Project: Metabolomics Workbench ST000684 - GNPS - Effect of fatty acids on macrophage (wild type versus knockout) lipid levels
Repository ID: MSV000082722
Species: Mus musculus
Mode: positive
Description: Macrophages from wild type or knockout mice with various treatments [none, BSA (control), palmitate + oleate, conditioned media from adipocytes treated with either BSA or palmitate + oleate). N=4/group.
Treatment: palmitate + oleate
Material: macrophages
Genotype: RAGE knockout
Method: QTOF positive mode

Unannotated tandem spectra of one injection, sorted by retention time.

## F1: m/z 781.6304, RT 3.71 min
strong (>30%): 381.2971
medium (5-30%): 391.3221 413.2641
weak (<5%): 503.4641 764.5614

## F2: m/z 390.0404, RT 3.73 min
strong (>30%): 372.3400 373.3217
medium (5-30%): 111.0423 112.0900 129.0538 147.0771 149.0220 150.0258 167.0305 281.2499 311.2975 341.3070 355.2734 355.2914 372.3072 373.2242 373.3014 373.3383

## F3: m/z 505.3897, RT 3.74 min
strong (>30%): 496.8754 505.3895
medium (5-30%): 89.0606 133.0856 177.1128 362.2240 497.3762
weak (<5%): 124.0803 199.1221 221.1352 265.1617 341.3436 385.3661 432.3765 459.2697 470.3660 488.3661 503.3137

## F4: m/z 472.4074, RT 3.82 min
strong (>30%): 413.2673 472.4042
medium (5-30%): 59.0628 102.1272 139.0773 157.0839 185.0822 391.3211 409.3762 414.2647 414.2950 419.3925 423.3363 423.3534 437.3634 437.3910 455.3633 455.3956

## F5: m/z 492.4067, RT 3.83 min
strong (>30%): 102.1280 492.4046
medium (5-30%): 363.1752 419.2408 475.3015
weak (<5%): 101.1077 149.0199 251.0446 307.1116 391.2790

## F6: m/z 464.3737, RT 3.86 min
strong (>30%): 74.0975 464.3733
medium (5-30%): 423.3181
weak (<5%): 88.1130 171.1356 307.3033 381.2375 391.3625 404.3179 419.3765 429.3573 447.0998 447.3425 447.3873

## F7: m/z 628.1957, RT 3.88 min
strong (>30%): 355.0702 371.1016 628.1958
medium (5-30%): 207.0316 223.0635 266.9982 281.0511 297.0819 341.0171 429.0895 445.1207 593.1622 611.1711

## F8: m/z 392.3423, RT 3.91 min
strong (>30%): 149.0231 150.0264
medium (5-30%): 167.0334 168.0369 280.1637
weak (<5%): 71.0870 279.1592

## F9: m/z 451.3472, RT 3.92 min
strong (>30%): 451.3478
medium (5-30%): 59.0628
weak (<5%): 60.0634 60.0824 61.0839 149.0251 173.0813 237.1528 302.9450 303.0482 333.2549 361.3106 389.0109 410.2867 419.3398 419.3582 433.3850 433.4062

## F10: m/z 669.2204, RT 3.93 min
strong (>30%): 669.2254
medium (5-30%): 59.0626
weak (<5%): 88.1168 279.1003 391.3064 413.2661 425.3427 483.3752 554.4967 554.5186 571.4696 607.1489 609.3350 651.1473 652.4085 652.4554 652.4745 652.5055

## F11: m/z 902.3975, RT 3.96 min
strong (>30%): 885.3649 886.3666
medium (5-30%): 649.2093 689.2410 767.2870 807.3181 887.3128 902.3925

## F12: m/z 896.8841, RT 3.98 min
strong (>30%): 885.3706 886.3731 891.3773 896.8914
medium (5-30%): 888.3725 892.3782
weak (<5%): 506.4167 767.2824 807.3438 887.3806 890.3506 892.3227

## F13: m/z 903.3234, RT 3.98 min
strong (>30%): 885.3688 886.3708
medium (5-30%): 767.2903 768.2931 808.3243 887.3712 888.3351 888.7720
weak (<5%): 650.2147 690.2467 807.3234

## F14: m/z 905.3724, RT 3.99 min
strong (>30%): 888.3775
medium (5-30%): 885.3668 886.3715 887.3737
weak (<5%): 770.2982 810.3308

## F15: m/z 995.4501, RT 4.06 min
strong (>30%): 995.4500
medium (5-30%): 111.0915 907.3483 908.3587
weak (<5%): 605.4672 885.3389 885.3774 894.3944 904.8339 905.3419 909.3481 909.3765 910.3552 933.4540 945.3414 951.3746 965.8300 978.2969

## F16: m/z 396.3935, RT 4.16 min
strong (>30%): 59.0625 379.3073 396.3949
medium (5-30%): 133.0853
weak (<5%): 89.0595 229.2112 239.1502 295.1919 338.3447 364.3282

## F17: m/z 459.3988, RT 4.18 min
strong (>30%): 59.0630 69.0462 88.1126 301.1428 399.3202
medium (5-30%): 89.1151 149.0216 353.3235 391.2837 391.3663 392.3600 409.3333 424.3568 424.3889 441.3674 441.3978 442.3211 442.3474

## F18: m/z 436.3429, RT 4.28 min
strong (>30%): 149.0235 391.2849 436.3420
medium (5-30%): 167.0326 376.2836 419.3087
weak (<5%): 71.0869 261.0367 261.1459 279.1369 279.1570 367.3285 377.1410 383.3374 401.3336 419.3607

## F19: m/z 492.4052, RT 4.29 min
strong (>30%): 102.1279 475.2992 492.4044
medium (5-30%): 363.1768 419.2375 419.3750
weak (<5%): 60.0826 101.1115 307.1064 411.0969 418.3629

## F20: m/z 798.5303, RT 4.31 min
strong (>30%): 391.2837 798.5423
medium (5-30%): 149.0221 167.0310 279.1570 780.5525
weak (<5%): 184.0738 261.1467 657.5120

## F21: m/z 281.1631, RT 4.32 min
strong (>30%): 149.0217 150.0258 151.0275
medium (5-30%): 121.0280 123.0304 206.0872 207.0904 281.1662

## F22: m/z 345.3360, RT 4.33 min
strong (>30%): 285.1662 328.0788
medium (5-30%): 93.0562 98.9849 155.0324 181.0120 229.1059 262.9838 328.2037 345.3337
weak (<5%): 75.0418 88.1120 199.1112 309.2072 309.2469 327.0439 327.2251

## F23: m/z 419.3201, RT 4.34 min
strong (>30%): 127.1465 149.0222 275.1666
medium (5-30%): 57.0730 71.0858 85.1021 123.1122 128.9501 167.0298 191.1796 293.1760 351.3461 360.3344 384.3374 402.3445
weak (<5%): 65.0391 267.1910 275.1526

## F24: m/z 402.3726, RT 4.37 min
strong (>30%): 367.3371 385.3412
medium (5-30%): 301.1355 353.3016
weak (<5%): 88.1132 129.0532 157.1000 159.1140 340.3511

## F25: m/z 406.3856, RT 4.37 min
strong (>30%): 389.3584
medium (5-30%): 59.0638 69.0471 71.0877 81.0731 123.1144 137.0816 149.0267 150.0260 223.0666 341.3496 348.3304 371.3258 388.3555 389.2872
weak (<5%): 57.0726 119.0695 280.1620

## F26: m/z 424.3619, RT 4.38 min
strong (>30%): 239.1466 424.3625
medium (5-30%): 133.0854 323.2345 389.3651 406.3743 407.3325 407.3541 407.3903
weak (<5%): 57.0739 88.1114 89.0564 177.1070 177.1173 210.1505 406.2918 406.3226 407.2682

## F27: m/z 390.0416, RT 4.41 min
strong (>30%): 111.0877 113.0572 141.0881 341.3049 355.2836 355.3108 373.2662 373.3191 373.3476
medium (5-30%): 88.1105 145.0840 307.1293 349.0495 349.3353 355.2388 355.3333 372.3170 373.1781

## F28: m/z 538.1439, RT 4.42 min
strong (>30%): 207.0318 223.0619 281.0486 521.1167 538.1479
medium (5-30%): 283.2632 297.0818 299.0583 398.8494 415.0327 431.0771 480.2650 503.0940
weak (<5%): 398.8301 399.3592 420.3334 503.1124 521.4141

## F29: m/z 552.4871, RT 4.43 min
strong (>30%): 535.4564 552.4813
medium (5-30%): 313.2752 492.3070 534.5004 535.4936
weak (<5%): 89.0599 133.0883 177.1058 283.1680 296.2438 341.3492 476.2095 476.2496 499.4091 517.3394 517.4667 534.4220

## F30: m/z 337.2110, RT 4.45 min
strong (>30%): 59.0627 337.2128
weak (<5%): 279.0943

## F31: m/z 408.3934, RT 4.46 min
strong (>30%): 149.0230 391.2846
medium (5-30%): 167.0337 279.1587
weak (<5%): 113.1330 261.1476

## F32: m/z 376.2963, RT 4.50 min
strong (>30%): 267.2690 341.2986 359.3081
medium (5-30%): 88.1125 256.2655 256.9754 313.8755 332.0134 341.2185 341.3243
weak (<5%): 67.0557 145.1049 256.9562 275.1476 374.2724

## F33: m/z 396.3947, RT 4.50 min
strong (>30%): 59.0626 396.3969
medium (5-30%): 379.3549

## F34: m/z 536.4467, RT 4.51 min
strong (>30%): 536.4486
medium (5-30%): 184.0751 441.1157 476.2339 518.4637
weak (<5%): 104.1093 123.1133 281.0493 429.0799 476.2888

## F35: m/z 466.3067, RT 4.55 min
strong (>30%): 293.1888 371.2361 425.3372 466.3130
medium (5-30%): 119.0841 406.3008 431.2549 431.2731 431.3828 448.3839 449.1202 449.3997
weak (<5%): 88.1135 239.1504 302.1477 434.3640 449.2758 449.4261

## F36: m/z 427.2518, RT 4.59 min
strong (>30%): 427.2507
medium (5-30%): 164.9814 178.9989 247.0619 409.3726
weak (<5%): 121.1053 163.1504 175.1388 177.1563 190.1669 191.1761 193.1761 194.9922 261.0782 367.2486 409.3464 410.3508 410.4030

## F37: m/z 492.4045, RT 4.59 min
strong (>30%): 102.1278 475.2975 492.4085
medium (5-30%): 251.0441 307.1098 363.1725 419.2305
weak (<5%): 101.1071 411.0988 419.2527

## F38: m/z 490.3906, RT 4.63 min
strong (>30%): 100.1110 361.1918 473.3174
medium (5-30%): 88.1135 151.1077 417.2513 417.2670 427.2517 455.3301 455.3578 455.3811 473.3686
weak (<5%): 223.1315 441.4041 455.2193

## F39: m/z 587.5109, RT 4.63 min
strong (>30%): 587.5100
medium (5-30%): 250.1764
weak (<5%): 59.0637 89.1190 123.1100 143.1546 144.1550 392.3284 414.2759 440.3506 448.3801 514.4214 514.4426 527.3629

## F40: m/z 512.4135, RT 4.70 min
strong (>30%): 512.4137
medium (5-30%): 133.0851 177.1076 327.2007 463.3921 495.3938
weak (<5%): 59.0626 69.0433 69.0526 89.0605 239.1451 326.1585 383.1398 477.4246 495.2600 495.3702 495.4283 495.4488

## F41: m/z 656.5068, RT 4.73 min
strong (>30%): 467.3737 656.5081
medium (5-30%): 266.1732 383.2454
weak (<5%): 109.0976 259.1792 309.0451 397.2635 413.2666 509.4128 579.3215 591.3757 621.4069 621.4579 639.2976 639.3155 639.4492 639.4935

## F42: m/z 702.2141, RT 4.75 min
strong (>30%): 355.0699 371.1013 429.0886 445.1200 702.2137
medium (5-30%): 223.0619 266.9987 281.0502 297.0821 341.0181 667.1737
weak (<5%): 207.0320 315.0908 463.1276 519.1385 651.1416 685.1884

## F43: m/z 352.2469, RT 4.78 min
strong (>30%): 74.0977 352.2471
medium (5-30%): 270.2755 279.0871 335.2848
weak (<5%): 59.0604 59.0637 88.1107 226.1056 265.1287 289.9168

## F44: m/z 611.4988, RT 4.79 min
strong (>30%): 517.4735 611.4901
medium (5-30%): 59.0623 88.1142 444.3810 593.4925 594.4186
weak (<5%): 576.3790 576.4044

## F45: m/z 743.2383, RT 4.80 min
strong (>30%): 743.2370
medium (5-30%): 59.0625
weak (<5%): 184.0727 342.3077 350.3371 413.2594 517.4727 517.4952 584.4838 602.5112 620.9822 628.5609 683.4925 685.4495 725.4772 725.5446 726.4222

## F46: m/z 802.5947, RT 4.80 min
strong (>30%): 784.5781 802.5923
medium (5-30%): 184.0715

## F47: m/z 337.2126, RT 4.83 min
strong (>30%): 59.0631 337.2149

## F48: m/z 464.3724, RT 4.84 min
strong (>30%): 447.4032 464.3729
medium (5-30%): 74.0976 419.3171
weak (<5%): 131.0674 149.0220 149.0810 167.0893 404.3113 417.3129 423.3332 429.2501 429.3985

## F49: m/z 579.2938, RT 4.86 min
strong (>30%): 301.1407
medium (5-30%): 579.2975

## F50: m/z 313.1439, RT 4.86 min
strong (>30%): 91.0553 149.0231 313.1443
medium (5-30%): 205.0873
weak (<5%): 239.0682

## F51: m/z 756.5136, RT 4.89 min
strong (>30%): 756.5206
medium (5-30%): 364.2691 375.2447 571.4709 597.4845 615.5007 738.5071
weak (<5%): 129.0559 184.0736 241.1975 283.2064 361.2594 364.2524 365.1417 375.2726 455.2212 516.2621 738.5439

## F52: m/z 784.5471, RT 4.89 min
strong (>30%): 784.5546
medium (5-30%): 625.5150 643.5277 766.5412
weak (<5%): 184.0777 339.2877 366.3179 375.2559 383.3381 384.3459 385.3397 394.2832 413.2685 472.4283 599.4721 599.5015 725.5159 766.5807

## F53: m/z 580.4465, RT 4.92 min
strong (>30%): 580.4477
medium (5-30%): 301.1432 302.1446
weak (<5%): 59.0614 563.5727 578.6193

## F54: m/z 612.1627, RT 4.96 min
strong (>30%): 281.0504 297.0804 355.0703 371.1034 612.1652
medium (5-30%): 207.0322 223.0625 266.9972 299.0679 373.0752 487.0649 518.4813 559.5096 577.4550 594.4578 595.1295 595.4600
weak (<5%): 457.0136

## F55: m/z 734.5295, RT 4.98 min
strong (>30%): 184.0720 549.4888 575.5010 593.5102 676.5478
medium (5-30%): 327.0799 455.3138 456.3202 609.2599 616.1788 674.2461 675.5515 697.5225 716.5240 717.5894
weak (<5%): 185.0766 301.1397 397.2860

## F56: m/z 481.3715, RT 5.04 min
strong (>30%): 481.3678
medium (5-30%): 117.0371 407.3321 463.4087
weak (<5%): 59.0612 88.1141 89.1150 99.0261 143.0933 167.9903 199.1134 265.2549 301.1430 413.2578 413.2814 449.3732 464.3573 464.4045

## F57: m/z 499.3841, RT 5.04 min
strong (>30%): 441.3015 481.3670 482.4276
medium (5-30%): 59.0652 439.3394 481.4005 482.4504
weak (<5%): 450.4165

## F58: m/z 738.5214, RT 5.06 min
strong (>30%): 738.5313
medium (5-30%): 285.2422 311.2560 313.2699 339.2877 680.5089 703.4991 721.5008
weak (<5%): 88.1133 184.0719 185.0746 375.2505 597.4762 597.4910 623.5059 685.4862 697.5411 720.4783

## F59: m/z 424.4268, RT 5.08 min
strong (>30%): 59.0633 239.1473 407.3443 407.3815 424.4290
medium (5-30%): 89.0590 133.0840 149.0226 375.3334 407.2596 407.3204
weak (<5%): 88.1132 177.1232 366.3476 371.3135 389.3637

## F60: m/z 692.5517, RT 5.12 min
strong (>30%): 692.5532
medium (5-30%): 184.0721 301.1401 413.2642 414.2682 577.5161
weak (<5%): 302.1478 308.1952 385.2684 519.4855 520.4941 657.5135 674.4999

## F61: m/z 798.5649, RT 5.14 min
strong (>30%): 520.4901 798.5629
medium (5-30%): 149.0224 184.0723 391.2831 519.4882 780.5570
weak (<5%): 167.0327 261.1479 279.1571 408.3108 613.5450 615.5059 739.4958 740.5153

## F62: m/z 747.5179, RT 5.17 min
strong (>30%): 311.2576 339.2903 747.5233
medium (5-30%): 313.2733 729.4933
weak (<5%): 184.0744 337.2711 338.2215 519.4856 520.4923 575.5004 689.5349 711.4999

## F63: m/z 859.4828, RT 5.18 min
strong (>30%): 859.4797
medium (5-30%): 503.1856 519.4847 520.4926 801.5784
weak (<5%): 184.0697 367.1931 457.2050 475.2246 521.1893 521.2102 521.4902 674.5142 800.5618

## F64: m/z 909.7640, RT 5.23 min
strong (>30%): 519.4878
medium (5-30%): 909.7554

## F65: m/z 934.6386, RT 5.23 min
strong (>30%): 934.6416
medium (5-30%): 527.3055 581.2436 637.2994 675.3607 693.3629 731.4187 749.4254 805.4891
weak (<5%): 415.1750 471.2369 544.4871 563.2307 583.3648 619.2905 639.4248 787.4803 861.5527

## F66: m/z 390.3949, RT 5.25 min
strong (>30%): 149.0222 373.3654
medium (5-30%): 167.0328 279.1573 373.3188 390.3899
weak (<5%): 71.0871 93.0549 355.2420 355.2845

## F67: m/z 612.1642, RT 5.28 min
strong (>30%): 281.0514 297.0811 355.0687 612.1629
medium (5-30%): 207.0309 223.0636 267.0006 299.0612 371.0953 373.0793 595.1373
weak (<5%): 265.0196

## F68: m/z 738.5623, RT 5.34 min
strong (>30%): 549.4887 738.5605
medium (5-30%): 184.0729
weak (<5%): 721.5045

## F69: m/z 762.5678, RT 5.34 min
strong (>30%): 621.5454 704.5227 762.5662
medium (5-30%): 184.0723 339.2893 577.5086 603.5321

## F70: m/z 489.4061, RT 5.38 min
strong (>30%): 489.4009
medium (5-30%): 59.0637 317.1158 431.3370 471.4130
weak (<5%): 89.0646 160.9854 204.9894 251.2640 392.3466 453.3992 454.4261

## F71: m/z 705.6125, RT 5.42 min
strong (>30%): 184.0727 705.6049
medium (5-30%): 185.0755

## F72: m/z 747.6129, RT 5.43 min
strong (>30%): 689.5578
medium (5-30%): 184.0730
weak (<5%): 469.3333

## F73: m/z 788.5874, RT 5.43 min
strong (>30%): 730.5374 788.5870
medium (5-30%): 184.0718 599.5023

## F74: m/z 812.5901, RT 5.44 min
strong (>30%): 627.5238 754.5365
medium (5-30%): 184.0725 625.5137 626.5176
weak (<5%): 623.5040
